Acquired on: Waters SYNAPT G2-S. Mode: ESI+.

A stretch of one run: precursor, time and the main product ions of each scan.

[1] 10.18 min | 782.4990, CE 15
Tall, 50-100%: [335.168 / 510.468 / 555.636 / 627.441]
Medium, 15-50%: [217.160 / 499.337 / 501.349 / 509.456 / 511.842 / 535.477 / 537.477 / 537.489 / 611.462 / 655.825 / 679.922 / 705.506]

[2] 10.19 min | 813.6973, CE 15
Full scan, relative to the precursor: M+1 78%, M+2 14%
Tall, 50-100%: [813.695]
Medium, 15-50%: [520.820 / 531.433 / 556.109 / 557.449 / 572.472 / 617.898 / 682.689 / 696.658 / 746.950]
Short, 0-15%: [291.030 / 456.385 / 521.456 / 535.474 / 549.483 / 562.481 / 688.426 / 728.986]

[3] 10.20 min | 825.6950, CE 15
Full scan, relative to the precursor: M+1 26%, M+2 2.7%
Tall, 50-100%: [825.692]
Short, 0-15%: [135.116 / 144.077 / 418.843 / 421.300 / 424.810 / 433.255 / 475.213 / 521.180 / 544.441 / 547.467 / 571.462 / 612.509 / 630.367 / 653.479 / 687.322 / 689.435 / 811.488]

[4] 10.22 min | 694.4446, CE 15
Tall, 50-100%: [694.445]
Short, 0-15%: [128.872 / 141.040 / 171.028 / 194.921 / 365.117 / 397.420 / 498.821 / 521.149 / 524.428 / 571.536 / 602.275 / 617.279 / 644.071 / 660.129 / 670.221 / 670.342 / 690.566]

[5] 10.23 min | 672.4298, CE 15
Tall, 50-100%: [672.431]
Short, 0-15%: [117.029 / 160.024 / 349.427 / 397.296 / 418.675 / 419.806 / 488.483 / 500.966 / 502.937 / 508.210 / 515.433 / 583.108 / 607.953 / 629.702 / 631.943 / 654.762 / 661.999]

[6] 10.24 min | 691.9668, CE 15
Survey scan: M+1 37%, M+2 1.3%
Tall, 50-100%: [650.417]
Medium, 15-50%: [171.066 / 313.986 / 316.192 / 330.075 / 384.759 / 428.992 / 445.931 / 446.764 / 486.343 / 536.620 / 538.898 / 626.363 / 628.903 / 638.272 / 651.420 / 665.772 / 691.973]

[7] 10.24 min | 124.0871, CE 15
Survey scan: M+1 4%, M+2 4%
Tall, 50-100%: [107.068]

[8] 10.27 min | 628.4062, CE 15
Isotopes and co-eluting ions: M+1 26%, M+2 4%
Tall, 50-100%: [628.404]
Short, 0-15%: [115.921 / 181.856 / 300.994 / 317.132 / 319.914 / 326.815 / 397.908 / 401.220 / 424.730 / 464.382 / 472.685 / 473.039 / 486.440 / 510.202 / 520.375 / 526.086 / 528.158]

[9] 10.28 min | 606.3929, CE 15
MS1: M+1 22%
Tall, 50-100%: [606.394]
Short, 0-15%: [263.202 / 277.845 / 322.982 / 355.071 / 362.974 / 364.329 / 397.172 / 404.038 / 468.533 / 509.213 / 512.020 / 523.176 / 536.862 / 543.344 / 577.277 / 592.578 / 597.665]

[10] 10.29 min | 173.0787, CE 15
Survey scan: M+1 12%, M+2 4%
Tall, 50-100%: [117.056 / 119.063 / 130.065 / 131.077 / 136.086 / 144.084 / 146.099 / 157.076 / 158.091 / 158.097 / 159.102]

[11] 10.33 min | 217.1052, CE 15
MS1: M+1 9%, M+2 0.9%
Tall, 50-100%: [117.056 / 123.055 / 160.076 / 217.102]
Medium, 15-50%: [115.054 / 130.068 / 162.091 / 184.057 / 202.125]

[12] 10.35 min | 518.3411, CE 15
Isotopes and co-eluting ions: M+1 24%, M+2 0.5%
Tall, 50-100%: [518.341]
Short, 0-15%: [165.067 / 183.793 / 251.853 / 289.083 / 322.908 / 342.020 / 348.825 / 372.738 / 377.054 / 377.675 / 391.893 / 400.288 / 403.254 / 442.408 / 444.940 / 461.706 / 508.572]

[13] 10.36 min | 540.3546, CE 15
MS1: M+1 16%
Tall, 50-100%: [436.084 / 540.358]
Medium, 15-50%: [180.113 / 191.084 / 236.212 / 254.036 / 385.699 / 430.446 / 440.214 / 449.975 / 452.287 / 478.736 / 488.460 / 493.099 / 534.375 / 537.588]
Short, 0-15%: [145.862 / 331.030]

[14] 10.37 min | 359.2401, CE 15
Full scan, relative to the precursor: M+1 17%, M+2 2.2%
Tall, 50-100%: [359.237 / 359.245]
Medium, 15-50%: [176.073 / 233.151 / 307.171 / 315.674 / 318.317]
Short, 0-15%: [156.084 / 157.817 / 184.890 / 238.295 / 268.302 / 291.934 / 297.925 / 324.362]

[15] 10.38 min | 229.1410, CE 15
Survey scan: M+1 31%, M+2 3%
Tall, 50-100%: [229.143]
Medium, 15-50%: [121.077 / 132.066 / 136.075 / 150.075 / 154.064 / 168.079 / 174.128 / 184.114 / 188.118 / 189.140 / 213.088 / 213.114]
Short, 0-15%: [146.056 / 162.102]

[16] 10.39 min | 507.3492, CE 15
Tall, 50-100%: [135.029 / 292.984 / 337.163 / 425.289 / 476.378]
Medium, 15-50%: [233.195 / 474.310]

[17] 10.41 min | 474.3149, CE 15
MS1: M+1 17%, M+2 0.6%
Tall, 50-100%: [474.315]
Medium, 15-50%: [110.053 / 119.865 / 214.842 / 239.027 / 320.890 / 344.706 / 410.078 / 443.495 / 464.509]
Short, 0-15%: [108.146 / 138.871 / 224.160 / 235.192 / 352.665 / 370.206 / 427.735 / 438.354]

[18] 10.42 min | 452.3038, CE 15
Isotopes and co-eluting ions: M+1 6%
Tall, 50-100%: [334.862 / 348.009 / 382.018 / 398.850 / 413.267 / 452.309]
Medium, 15-50%: [101.050 / 105.033 / 167.136 / 173.950 / 281.189 / 285.891 / 290.309 / 294.095 / 368.439 / 381.785 / 390.799 / 449.929]

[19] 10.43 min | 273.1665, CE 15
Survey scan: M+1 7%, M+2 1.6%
Tall, 50-100%: [273.168]
Medium, 15-50%: [106.067 / 113.070 / 120.080 / 123.091 / 131.049 / 132.082 / 143.085 / 149.071 / 180.081 / 181.088 / 194.100 / 201.045 / 217.157]
Short, 0-15%: [106.059 / 119.087 / 144.084 / 228.090]

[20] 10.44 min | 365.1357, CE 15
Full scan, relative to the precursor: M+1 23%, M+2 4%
Tall, 50-100%: [128.062 / 365.136]
Medium, 15-50%: [246.149 / 254.142 / 351.242 / 360.411]

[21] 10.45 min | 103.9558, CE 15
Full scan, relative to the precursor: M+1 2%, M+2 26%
Tall, 50-100%: [102.059]

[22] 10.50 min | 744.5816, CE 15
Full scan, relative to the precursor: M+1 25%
Tall, 50-100%: [569.757 / 588.368]
Medium, 15-50%: [128.074 / 183.799 / 279.082 / 293.993 / 308.839 / 326.713 / 335.297 / 378.237 / 461.485 / 467.372 / 490.356 / 531.353 / 544.514 / 564.454 / 626.292 / 741.478]

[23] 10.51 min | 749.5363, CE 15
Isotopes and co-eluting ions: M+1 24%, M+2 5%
Tall, 50-100%: [175.790 / 670.467]
Medium, 15-50%: [342.086 / 352.893 / 377.354 / 389.966 / 467.118 / 497.808 / 536.091 / 564.851 / 610.428 / 642.146 / 716.814 / 749.526]

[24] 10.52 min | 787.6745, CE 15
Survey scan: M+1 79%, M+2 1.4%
Tall, 50-100%: [277.161 / 433.284 / 477.128 / 545.455 / 588.029 / 775.020 / 787.682]
Medium, 15-50%: [123.117 / 165.047 / 296.997 / 475.827 / 495.440 / 525.483 / 531.432 / 607.548 / 684.654 / 688.342 / 786.052]

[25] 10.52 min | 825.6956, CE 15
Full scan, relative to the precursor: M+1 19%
Tall, 50-100%: [825.692]
Medium, 15-50%: [397.271 / 572.475 / 592.382 / 597.485 / 672.056]
Short, 0-15%: [136.970 / 348.896 / 514.905 / 516.380 / 521.468 / 523.481 / 547.473 / 551.485 / 570.815 / 588.002 / 617.158 / 804.456]

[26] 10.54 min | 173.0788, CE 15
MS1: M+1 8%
Tall, 50-100%: [103.849 / 104.975 / 112.115 / 115.054 / 119.081 / 120.059 / 120.070 / 129.070 / 130.063 / 131.074 / 140.921 / 142.947 / 148.086 / 150.853 / 152.913 / 159.064 / 165.200]
Medium, 15-50%: [168.958]

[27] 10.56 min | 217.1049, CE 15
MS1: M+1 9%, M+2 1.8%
Tall, 50-100%: [135.103 / 143.082 / 174.108 / 217.104]
Medium, 15-50%: [115.886 / 137.091 / 145.100 / 173.129 / 178.134 / 201.145]

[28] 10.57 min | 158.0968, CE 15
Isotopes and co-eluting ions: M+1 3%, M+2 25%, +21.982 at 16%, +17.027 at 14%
Tall, 50-100%: [120.070 / 158.099]
Medium, 15-50%: [115.055 / 142.065 / 143.087 / 146.068 / 146.084 / 147.077 / 156.081]

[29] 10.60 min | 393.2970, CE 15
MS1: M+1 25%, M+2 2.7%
Tall, 50-100%: [393.297]
Short, 0-15%: [117.989 / 124.073 / 127.957 / 131.097 / 144.049 / 164.888 / 180.845 / 202.049 / 257.222 / 267.714 / 281.174 / 298.808 / 308.172 / 328.288 / 356.350 / 380.948 / 386.332]

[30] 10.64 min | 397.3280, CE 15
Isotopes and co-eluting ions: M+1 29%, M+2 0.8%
Tall, 50-100%: [268.264 / 322.221 / 355.259 / 383.302 / 391.278]
Medium, 15-50%: [283.267 / 355.132]

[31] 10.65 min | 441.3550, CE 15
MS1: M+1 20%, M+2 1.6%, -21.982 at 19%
Tall, 50-100%: [441.356]
Short, 0-15%: [151.864 / 201.170 / 208.253 / 295.130]

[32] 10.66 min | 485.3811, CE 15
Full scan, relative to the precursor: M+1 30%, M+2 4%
Tall, 50-100%: [485.382]
Medium, 15-50%: [183.120]
Short, 0-15%: [158.961 / 189.099 / 248.070 / 372.202]

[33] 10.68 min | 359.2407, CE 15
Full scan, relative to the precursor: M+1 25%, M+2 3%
Tall, 50-100%: [359.242]
Short, 0-15%: [138.089 / 147.110 / 148.834 / 160.024 / 164.855 / 184.892 / 188.112 / 255.223 / 313.203 / 320.944 / 323.340 / 325.330 / 333.275 / 336.089 / 346.755 / 353.733 / 356.007]

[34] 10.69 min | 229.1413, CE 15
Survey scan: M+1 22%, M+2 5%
Tall, 50-100%: [141.096 / 148.087 / 158.035 / 189.114 / 229.140]
Medium, 15-50%: [132.084 / 134.094 / 144.070 / 148.082 / 190.072 / 198.088 / 213.089 / 213.144 / 213.239]

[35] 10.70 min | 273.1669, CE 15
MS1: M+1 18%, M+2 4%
Tall, 50-100%: [147.102 / 148.095 / 151.124 / 160.111 / 170.081 / 175.134 / 177.112 / 187.093 / 215.144 / 232.128]
Medium, 15-50%: [113.060 / 148.086 / 200.075 / 235.155 / 258.177]

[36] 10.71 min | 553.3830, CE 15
Tall, 50-100%: [553.380]
Short, 0-15%: [216.838 / 221.057 / 227.197 / 250.970 / 263.739 / 300.967 / 312.304 / 380.832 / 396.302 / 432.970 / 478.069 / 496.255 / 530.395]

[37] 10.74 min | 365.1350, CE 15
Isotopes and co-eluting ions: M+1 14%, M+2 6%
Tall, 50-100%: [109.050 / 365.131]
Medium, 15-50%: [108.985 / 164.848 / 207.927 / 210.095 / 246.107 / 278.072 / 286.245 / 299.827]

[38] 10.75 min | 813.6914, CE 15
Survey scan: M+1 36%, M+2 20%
Tall, 50-100%: [603.235 / 813.686]
Medium, 15-50%: [123.114 / 179.930 / 263.160 / 468.460 / 484.724 / 492.245 / 537.489 / 550.487 / 580.527 / 604.374 / 697.643 / 706.548 / 706.876 / 737.482 / 756.675 / 764.964]

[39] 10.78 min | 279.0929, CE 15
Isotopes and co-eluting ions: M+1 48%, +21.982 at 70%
Tall, 50-100%: [201.046 / 279.095]
Medium, 15-50%: [119.073 / 134.094 / 173.050 / 209.119 / 210.133]
Short, 0-15%: [135.046 / 135.099 / 138.127 / 144.925 / 171.035 / 183.101 / 198.067 / 236.076 / 237.110 / 260.197 / 265.202]

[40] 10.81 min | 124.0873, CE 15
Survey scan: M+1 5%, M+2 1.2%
Tall, 50-100%: [124.087]
Short, 0-15%: [103.120]

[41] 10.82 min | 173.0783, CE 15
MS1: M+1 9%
Tall, 50-100%: [132.079 / 137.094 / 161.095]
Medium, 15-50%: [105.075 / 119.088 / 132.067 / 133.863 / 145.076 / 146.095 / 159.107]

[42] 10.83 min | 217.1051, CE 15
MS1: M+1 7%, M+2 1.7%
Tall, 50-100%: [118.053 / 118.063 / 135.061 / 145.077 / 148.113 / 149.073 / 162.129 / 217.103]

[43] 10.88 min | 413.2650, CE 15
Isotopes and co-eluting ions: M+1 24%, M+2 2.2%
Tall, 50-100%: [145.105 / 218.057 / 258.754 / 379.734 / 413.264]
Medium, 15-50%: [132.080 / 211.095 / 226.902 / 237.072 / 288.089 / 297.951 / 312.248 / 329.167 / 346.971 / 354.257 / 402.346 / 403.323]

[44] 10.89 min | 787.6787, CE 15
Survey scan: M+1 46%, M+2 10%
Tall, 50-100%: [787.674]
Short, 0-15%: [281.105 / 329.238 / 437.870 / 463.534 / 474.763 / 476.412 / 531.428 / 531.811 / 542.212 / 546.337 / 559.463 / 559.487 / 570.951 / 656.114 / 673.832 / 740.962 / 744.508]

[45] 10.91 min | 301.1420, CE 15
Tall, 50-100%: [117.044 / 182.096 / 202.162 / 212.239 / 216.176 / 220.143]
Medium, 15-50%: [129.062 / 161.084 / 218.100]

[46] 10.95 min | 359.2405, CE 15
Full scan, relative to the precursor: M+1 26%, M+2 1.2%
Tall, 50-100%: [359.241]
Medium, 15-50%: [118.838]
Short, 0-15%: [100.017 / 113.986 / 179.071 / 212.153 / 234.070 / 289.049 / 304.849 / 307.789 / 312.075 / 317.046 / 319.986 / 320.165 / 326.776 / 333.958 / 349.334 / 353.754]

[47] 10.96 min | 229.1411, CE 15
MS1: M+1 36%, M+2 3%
Tall, 50-100%: [148.090 / 148.104 / 150.087 / 174.127 / 176.081 / 189.111 / 195.101]
Medium, 15-50%: [121.076 / 121.085 / 131.074 / 139.102 / 143.072 / 155.021 / 170.097 / 173.107 / 196.117 / 196.170 / 219.054]

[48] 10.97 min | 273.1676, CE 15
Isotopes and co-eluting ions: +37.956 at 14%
Tall, 50-100%: [273.170]
Medium, 15-50%: [124.079 / 131.062 / 138.977 / 150.055 / 150.098 / 159.089 / 174.103 / 176.145 / 185.043 / 190.129 / 191.167 / 192.066 / 218.136 / 219.162 / 245.150 / 256.166]

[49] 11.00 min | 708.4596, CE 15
Tall, 50-100%: [708.465]
Short, 0-15%: [219.097 / 266.178 / 284.727 / 293.942 / 480.821 / 483.347 / 483.508 / 553.740 / 587.420 / 589.517 / 616.643 / 638.024 / 647.920 / 679.171 / 679.461 / 693.953 / 704.411]

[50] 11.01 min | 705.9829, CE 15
Tall, 50-100%: [133.087 / 427.151 / 572.733 / 594.134 / 696.493 / 705.992]
Medium, 15-50%: [245.153 / 333.193 / 403.333 / 421.247 / 444.951 / 478.098 / 479.985 / 598.088 / 616.258 / 685.399 / 697.979 / 699.374]

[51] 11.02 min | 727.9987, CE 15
Tall, 50-100%: [469.728 / 578.851 / 625.931 / 652.249 / 720.488]
Medium, 15-50%: [162.171 / 237.774 / 312.262 / 316.970 / 424.231 / 447.742 / 461.317 / 550.844 / 628.769 / 648.110 / 686.423 / 713.168 / 720.032]

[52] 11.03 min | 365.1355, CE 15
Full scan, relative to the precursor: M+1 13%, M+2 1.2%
Tall, 50-100%: [365.137]
Medium, 15-50%: [143.003 / 176.080 / 176.111 / 266.124 / 282.172 / 306.184 / 322.068 / 336.122 / 356.777]

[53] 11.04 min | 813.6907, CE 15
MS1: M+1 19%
Tall, 50-100%: [813.695]
Short, 0-15%: [399.244 / 453.439 / 495.018 / 526.703 / 529.425 / 529.747 / 535.475 / 536.537 / 563.498 / 570.739 / 572.384 / 573.491 / 585.493 / 678.926 / 684.012 / 776.292 / 810.375]

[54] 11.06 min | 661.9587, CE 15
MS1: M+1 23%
Tall, 50-100%: [291.809 / 371.198 / 374.133 / 405.651 / 418.925 / 444.296 / 460.958 / 469.870 / 507.028 / 518.780 / 540.635 / 595.671 / 637.342 / 637.467 / 653.743 / 653.961 / 657.548]
Medium, 15-50%: [190.774]

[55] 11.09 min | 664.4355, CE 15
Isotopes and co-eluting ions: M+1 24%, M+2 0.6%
Tall, 50-100%: [520.362 / 664.426 / 664.440]
Medium, 15-50%: [283.143 / 455.543 / 463.083 / 466.829 / 495.263 / 624.562]

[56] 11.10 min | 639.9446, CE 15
Tall, 50-100%: [310.313 / 352.223 / 424.149 / 441.143 / 472.988 / 477.683 / 515.012 / 524.809 / 632.245]
Medium, 15-50%: [191.184 / 283.255 / 392.201 / 394.084 / 402.791 / 551.306 / 577.212 / 614.354 / 622.536]

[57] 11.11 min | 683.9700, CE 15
Tall, 50-100%: [294.315 / 341.016 / 400.982 / 431.089 / 445.348 / 546.983 / 604.184 / 653.515]
Medium, 15-50%: [227.087 / 281.048 / 296.905 / 385.238 / 415.034 / 553.370 / 595.831 / 633.206 / 683.966]

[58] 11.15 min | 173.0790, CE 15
Tall, 50-100%: [144.079 / 159.104 / 160.085]
Medium, 15-50%: [119.062 / 126.033 / 147.079 / 158.097]

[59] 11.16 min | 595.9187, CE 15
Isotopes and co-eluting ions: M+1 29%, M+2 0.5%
Tall, 50-100%: [345.845 / 382.154 / 422.243 / 457.299 / 495.898 / 543.483 / 556.556]
Medium, 15-50%: [344.822 / 353.980 / 481.277]

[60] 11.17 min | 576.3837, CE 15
Tall, 50-100%: [576.391]
Short, 0-15%: [107.084 / 133.084 / 326.036 / 347.221 / 405.258 / 413.307 / 415.032 / 436.228 / 443.094 / 498.160 / 520.646 / 561.705]

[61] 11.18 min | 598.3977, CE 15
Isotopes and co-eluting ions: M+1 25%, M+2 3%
Tall, 50-100%: [109.101 / 133.103 / 143.083 / 147.117 / 192.924 / 242.853 / 429.369 / 431.079 / 555.073 / 598.393]
Medium, 15-50%: [151.139 / 226.952 / 247.244 / 307.152 / 394.885 / 552.898]

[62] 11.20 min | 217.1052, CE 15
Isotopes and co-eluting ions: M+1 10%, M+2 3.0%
Tall, 50-100%: [105.051 / 117.953 / 119.062 / 121.852 / 134.071 / 146.110 / 148.109 / 162.051 / 177.208 / 198.824]
Medium, 15-50%: [112.025 / 115.914 / 124.017 / 135.987 / 151.041 / 171.923 / 182.112 / 187.101]

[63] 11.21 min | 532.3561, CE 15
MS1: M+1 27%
Tall, 50-100%: [532.356]
Medium, 15-50%: [149.044 / 517.485]
Short, 0-15%: [103.040 / 150.091 / 175.137 / 179.950 / 184.887 / 284.789 / 290.724 / 292.067 / 307.043 / 313.130 / 371.656 / 429.224 / 475.278 / 475.330 / 491.507]

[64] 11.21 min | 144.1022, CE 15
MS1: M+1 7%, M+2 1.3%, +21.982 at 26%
Tall, 50-100%: [131.077]
Medium, 15-50%: [120.078 / 132.078 / 144.103]

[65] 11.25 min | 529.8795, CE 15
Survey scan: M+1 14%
Tall, 50-100%: [157.941]
Medium, 15-50%: [133.101 / 216.841 / 232.831 / 261.129 / 277.216 / 312.092 / 327.806 / 463.216]

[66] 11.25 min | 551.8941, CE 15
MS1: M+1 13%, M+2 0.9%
Tall, 50-100%: [172.052 / 233.118 / 309.312 / 526.387]

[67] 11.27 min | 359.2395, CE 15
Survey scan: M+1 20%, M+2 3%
Tall, 50-100%: [359.240]
Short, 0-15%: [133.125 / 134.064 / 140.056 / 165.194 / 168.204 / 172.816 / 188.914 / 195.216 / 219.100 / 225.107 / 227.978 / 231.097 / 261.065 / 265.199 / 294.931 / 314.989 / 335.142]

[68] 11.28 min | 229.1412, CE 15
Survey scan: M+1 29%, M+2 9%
Tall, 50-100%: [174.100 / 189.111 / 229.142]
Medium, 15-50%: [132.054 / 149.070 / 156.079 / 174.127 / 187.104 / 189.102 / 208.915 / 213.070 / 215.118]

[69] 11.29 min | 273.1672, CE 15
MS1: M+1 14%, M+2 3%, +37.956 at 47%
Tall, 50-100%: [173.970 / 195.076 / 215.139 / 218.012 / 257.150 / 273.169]
Medium, 15-50%: [125.006 / 150.089 / 162.076 / 170.091 / 174.129 / 184.203 / 200.104 / 202.087 / 210.141 / 225.065 / 232.132 / 246.131]

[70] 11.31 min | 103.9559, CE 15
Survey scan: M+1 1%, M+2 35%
Tall, 50-100%: [101.584]

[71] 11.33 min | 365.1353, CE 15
Tall, 50-100%: [123.146 / 178.197 / 182.026 / 208.864 / 226.134 / 343.146 / 365.135]
Medium, 15-50%: [101.094 / 118.928 / 174.137 / 178.008 / 181.098 / 211.092 / 224.906 / 254.988 / 275.329 / 299.361 / 333.867]

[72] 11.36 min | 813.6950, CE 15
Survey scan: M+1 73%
Tall, 50-100%: [813.694]
Short, 0-15%: [121.103 / 252.131 / 292.194 / 512.247 / 515.343 / 532.445 / 535.473 / 556.397 / 557.459 / 559.437 / 573.468 / 599.498 / 616.626 / 636.874 / 755.185 / 757.440 / 792.672]

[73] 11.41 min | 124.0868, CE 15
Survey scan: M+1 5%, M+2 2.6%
Tall, 50-100%: [101.876 / 109.849 / 116.957 / 120.892 / 124.085]
Medium, 15-50%: [121.077]

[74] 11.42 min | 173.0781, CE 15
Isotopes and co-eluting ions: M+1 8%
Tall, 50-100%: [104.010 / 118.041 / 158.100]
Medium, 15-50%: [106.064 / 113.842 / 122.058 / 123.078 / 134.068 / 134.074 / 144.077 / 147.080 / 159.105]
